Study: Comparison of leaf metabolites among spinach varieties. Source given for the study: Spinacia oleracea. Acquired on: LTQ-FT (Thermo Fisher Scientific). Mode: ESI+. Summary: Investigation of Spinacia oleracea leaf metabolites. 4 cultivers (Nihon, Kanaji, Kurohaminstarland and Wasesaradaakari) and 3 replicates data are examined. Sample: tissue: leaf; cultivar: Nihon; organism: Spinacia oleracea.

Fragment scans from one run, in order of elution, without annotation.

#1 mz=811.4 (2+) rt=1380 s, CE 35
> 736.7 Th / 1.00
> 680.3 Th / 0.66
> 737.5 Th / 0.34
> 1165.5 Th / 0.23
> 788.4 Th / 0.19
> 666.5 Th / 0.17
> 681.0 Th / 0.14
> 793.6 Th / 0.14
> 1164.5 Th / 0.13
> 1222.5 Th / 0.11
> 722.8 Th / 0.11
> 1066.4 Th / 0.10
> 789.0 Th / 0.09
> 728.1 Th / 0.09

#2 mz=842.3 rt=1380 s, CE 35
> 680.1 Th / 1.00
> 810.2 Th / 0.61
> 648.3 Th / 0.36
> 679.3 Th / 0.30
> 523.3 Th / 0.14
> 647.5 Th / 0.12
> 644.3 Th / 0.11
> 630.3 Th / 0.11
> 522.1 Th / 0.08
> 491.2 Th / 0.08
> 662.0 Th / 0.06
> 774.3 Th / 0.06
> 792.2 Th / 0.05
> 465.4 Th / 0.05

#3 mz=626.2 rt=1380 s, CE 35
> 608.2 Th / 1.00
> 414.3 Th / 0.35
> 219.2 Th / 0.15
> 396.2 Th / 0.09
> 413.2 Th / 0.08
> 609.3 Th / 0.08
> 545.5 Th / 0.07
> 478.6 Th / 0.07
> 415.3 Th / 0.06
> 594.0 Th / 0.06
> 599.5 Th / 0.06
> 217.9 Th / 0.05
> 590.4 Th / 0.05
> 412.1 Th / 0.05

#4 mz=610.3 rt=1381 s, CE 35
> 449.2 Th / 1.00
> 398.2 Th / 0.98
> 448.2 Th / 0.69
> 397.2 Th / 0.57
> 578.4 Th / 0.30
> 195.2 Th / 0.14
> 437.3 Th / 0.11
> 369.2 Th / 0.11
> 436.2 Th / 0.10
> 365.3 Th / 0.10
> 366.3 Th / 0.10
> 577.7 Th / 0.09
> 368.2 Th / 0.09
> 196.2 Th / 0.08

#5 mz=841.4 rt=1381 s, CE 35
> 679.2 Th / 1.00
> 647.3 Th / 0.50
> 809.2 Th / 0.26
> 522.2 Th / 0.13
> 464.1 Th / 0.10
> 773.1 Th / 0.09
> 643.1 Th / 0.07
> 791.1 Th / 0.06
> 490.3 Th / 0.05
> 629.0 Th / 0.05
> 508.1 Th / 0.04
> 823.2 Th / 0.03
> 629.6 Th / 0.03
> 684.1 Th / 0.03

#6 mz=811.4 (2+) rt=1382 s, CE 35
> 736.7 Th / 1.00
> 680.2 Th / 0.52
> 737.5 Th / 0.31
> 788.5 Th / 0.20
> 1165.6 Th / 0.20
> 681.0 Th / 0.16
> 666.3 Th / 0.15
> 793.6 Th / 0.13
> 1164.7 Th / 0.10
> 722.8 Th / 0.10
> 1222.6 Th / 0.10
> 728.1 Th / 0.07
> 1066.4 Th / 0.07
> 723.5 Th / 0.06

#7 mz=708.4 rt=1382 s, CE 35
> 690.2 Th / 1.00
> 672.3 Th / 0.42
> 455.2 Th / 0.07
> 310.2 Th / 0.04

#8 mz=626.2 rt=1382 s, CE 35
> 608.2 Th / 1.00
> 414.3 Th / 0.27
> 594.3 Th / 0.22
> 413.3 Th / 0.22
> 415.8 Th / 0.18
> 609.2 Th / 0.10
> 396.5 Th / 0.09
> 560.9 Th / 0.09
> 540.2 Th / 0.08
> 369.8 Th / 0.07
> 602.6 Th / 0.06
> 554.0 Th / 0.06
> 518.1 Th / 0.06
> 355.3 Th / 0.06

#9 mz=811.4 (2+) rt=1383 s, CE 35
> 736.8 Th / 1.00
> 680.5 Th / 0.69
> 737.5 Th / 0.35
> 666.2 Th / 0.22
> 788.6 Th / 0.22
> 1165.5 Th / 0.19
> 723.1 Th / 0.17
> 1164.7 Th / 0.11
> 728.1 Th / 0.10
> 1222.6 Th / 0.09
> 679.8 Th / 0.08
> 1066.5 Th / 0.08
> 1166.5 Th / 0.08
> 794.1 Th / 0.06

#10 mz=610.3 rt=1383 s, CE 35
> 398.3 Th / 1.00
> 449.2 Th / 0.92
> 448.2 Th / 0.65
> 397.2 Th / 0.62
> 578.2 Th / 0.38
> 195.2 Th / 0.17
> 366.2 Th / 0.15
> 437.2 Th / 0.12
> 369.2 Th / 0.10
> 436.1 Th / 0.09
> 368.2 Th / 0.09
> 365.2 Th / 0.08
> 236.2 Th / 0.08
> 577.2 Th / 0.08

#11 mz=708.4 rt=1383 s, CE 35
> 690.3 Th / 1.00
> 672.3 Th / 0.41
> 455.3 Th / 0.06
> 310.1 Th / 0.03

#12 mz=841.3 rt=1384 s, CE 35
> 679.2 Th / 1.00
> 647.1 Th / 0.35
> 809.3 Th / 0.24
> 791.3 Th / 0.09
> 629.1 Th / 0.07
> 464.5 Th / 0.07
> 522.1 Th / 0.06
> 643.1 Th / 0.06
> 652.1 Th / 0.06
> 665.1 Th / 0.05
> 508.3 Th / 0.05
> 611.2 Th / 0.05
> 823.4 Th / 0.05
> 373.2 Th / 0.04

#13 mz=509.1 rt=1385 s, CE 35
> 347.1 Th / 1.00

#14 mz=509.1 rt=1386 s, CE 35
> 347.1 Th / 1.00

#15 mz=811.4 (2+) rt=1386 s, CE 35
> 736.7 Th / 1.00
> 680.5 Th / 0.46
> 737.5 Th / 0.29
> 788.5 Th / 0.22
> 1165.5 Th / 0.19
> 679.9 Th / 0.18
> 666.3 Th / 0.13
> 722.7 Th / 0.12
> 793.4 Th / 0.10
> 1164.6 Th / 0.08
> 1066.5 Th / 0.08
> 1222.6 Th / 0.07
> 794.2 Th / 0.05
> 728.3 Th / 0.05

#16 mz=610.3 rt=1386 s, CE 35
> 449.2 Th / 1.00
> 398.2 Th / 0.98
> 448.2 Th / 0.66
> 397.3 Th / 0.62
> 578.3 Th / 0.38
> 195.2 Th / 0.17
> 366.2 Th / 0.16
> 437.1 Th / 0.11
> 436.2 Th / 0.11
> 236.3 Th / 0.10
> 365.2 Th / 0.09
> 369.2 Th / 0.08
> 577.2 Th / 0.08
> 368.3 Th / 0.06

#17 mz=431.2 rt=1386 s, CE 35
> 413.1 Th / 1.00
> 216.2 Th / 0.65
> 269.1 Th / 0.49
> 251.2 Th / 0.46
> 421.8 Th / 0.30
> 341.1 Th / 0.26
> 359.1 Th / 0.24
> 233.0 Th / 0.19
> 394.7 Th / 0.19
> 387.2 Th / 0.18
> 349.5 Th / 0.18
> 377.1 Th / 0.17
> 395.4 Th / 0.14
> 173.3 Th / 0.14

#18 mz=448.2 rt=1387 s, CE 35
> 251.1 Th / 1.00
> 269.0 Th / 0.70
> 430.6 Th / 0.54
> 233.2 Th / 0.32
> 429.7 Th / 0.25
> 268.4 Th / 0.21
> 250.4 Th / 0.10
> 413.1 Th / 0.07
> 163.2 Th / 0.07
> 173.2 Th / 0.06
> 205.1 Th / 0.04
> 195.2 Th / 0.04
> 300.1 Th / 0.04
> 412.4 Th / 0.03

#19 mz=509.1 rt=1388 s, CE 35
> 347.0 Th / 1.00

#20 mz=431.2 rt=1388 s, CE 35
> 413.0 Th / 1.00
> 358.9 Th / 0.30
> 233.1 Th / 0.21
> 377.3 Th / 0.19
> 269.0 Th / 0.18
> 251.1 Th / 0.16
> 341.1 Th / 0.16
> 216.3 Th / 0.15
> 422.0 Th / 0.15
> 395.2 Th / 0.13
> 387.2 Th / 0.12
> 394.5 Th / 0.11
> 209.2 Th / 0.08
> 291.1 Th / 0.07

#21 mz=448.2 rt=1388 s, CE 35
> 430.3 Th / 1.00
> 251.0 Th / 0.99
> 269.1 Th / 0.75
> 268.5 Th / 0.48
> 233.0 Th / 0.48
> 250.4 Th / 0.23
> 413.0 Th / 0.13
> 173.2 Th / 0.10
> 163.2 Th / 0.08
> 191.2 Th / 0.07
> 431.7 Th / 0.06
> 205.2 Th / 0.06
> 267.5 Th / 0.06
> 429.3 Th / 0.05

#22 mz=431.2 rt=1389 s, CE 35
> 413.0 Th / 1.00
> 269.1 Th / 0.33
> 395.1 Th / 0.31
> 359.1 Th / 0.30
> 250.9 Th / 0.21
> 341.1 Th / 0.21
> 233.1 Th / 0.19
> 377.2 Th / 0.15
> 216.3 Th / 0.10
> 414.3 Th / 0.08
> 268.5 Th / 0.08
> 332.3 Th / 0.08
> 335.1 Th / 0.07
> 387.2 Th / 0.06

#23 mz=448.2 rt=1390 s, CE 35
> 268.9 Th / 1.00
> 251.0 Th / 0.99
> 430.6 Th / 0.76
> 233.1 Th / 0.58
> 250.3 Th / 0.46
> 429.7 Th / 0.43
> 268.2 Th / 0.19
> 412.3 Th / 0.15
> 413.0 Th / 0.12
> 173.3 Th / 0.08
> 215.2 Th / 0.08
> 163.4 Th / 0.06
> 428.4 Th / 0.06
> 317.3 Th / 0.05

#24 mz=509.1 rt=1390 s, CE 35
> 347.1 Th / 1.00

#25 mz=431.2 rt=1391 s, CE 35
> 413.1 Th / 1.00
> 251.0 Th / 0.35
> 269.0 Th / 0.31
> 395.1 Th / 0.30
> 233.1 Th / 0.24
> 377.0 Th / 0.23
> 359.2 Th / 0.23
> 341.2 Th / 0.16
> 216.2 Th / 0.15
> 173.1 Th / 0.14
> 268.3 Th / 0.14
> 414.2 Th / 0.13
> 214.9 Th / 0.08
> 262.9 Th / 0.08

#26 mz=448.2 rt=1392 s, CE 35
> 251.1 Th / 1.00
> 430.4 Th / 0.63
> 268.6 Th / 0.60
> 233.1 Th / 0.46
> 269.2 Th / 0.34
> 250.2 Th / 0.17
> 413.1 Th / 0.14
> 429.5 Th / 0.10
> 173.2 Th / 0.08
> 163.2 Th / 0.08
> 412.2 Th / 0.07
> 428.5 Th / 0.04
> 215.0 Th / 0.04
> 205.3 Th / 0.04

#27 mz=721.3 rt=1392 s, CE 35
> 631.2 Th / 1.00
> 545.3 Th / 0.86
> 291.3 Th / 0.39
> 600.1 Th / 0.38
> 548.0 Th / 0.37
> 703.3 Th / 0.30
> 475.1 Th / 0.30
> 563.8 Th / 0.28
> 339.3 Th / 0.25
> 599.4 Th / 0.25
> 559.3 Th / 0.24
> 673.7 Th / 0.23
> 423.3 Th / 0.22
> 693.3 Th / 0.18

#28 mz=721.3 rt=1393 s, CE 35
> 572.9 Th / 1.00
> 703.4 Th / 0.92
> 632.6 Th / 0.87
> 677.1 Th / 0.59
> 606.3 Th / 0.47
> 600.2 Th / 0.45
> 313.3 Th / 0.45
> 711.3 Th / 0.39
> 548.2 Th / 0.39
> 255.0 Th / 0.37
> 623.6 Th / 0.36
> 344.8 Th / 0.36
> 527.1 Th / 0.35
> 473.3 Th / 0.33

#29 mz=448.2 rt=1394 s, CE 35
> 251.0 Th / 1.00
> 268.8 Th / 0.80
> 430.3 Th / 0.69
> 233.2 Th / 0.33
> 250.2 Th / 0.22
> 413.1 Th / 0.17
> 173.2 Th / 0.09
> 412.2 Th / 0.06
> 163.2 Th / 0.06
> 195.1 Th / 0.06
> 286.2 Th / 0.06
> 429.3 Th / 0.05
> 215.2 Th / 0.05
> 291.0 Th / 0.05

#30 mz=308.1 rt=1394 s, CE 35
> 280.1 Th / 1.00
> 244.0 Th / 0.87
> 265.9 Th / 0.35
> 202.0 Th / 0.30
> 245.1 Th / 0.11
> 208.1 Th / 0.09
> 209.2 Th / 0.09
> 175.1 Th / 0.08
> 223.0 Th / 0.04
> 180.2 Th / 0.03
> 238.0 Th / 0.03
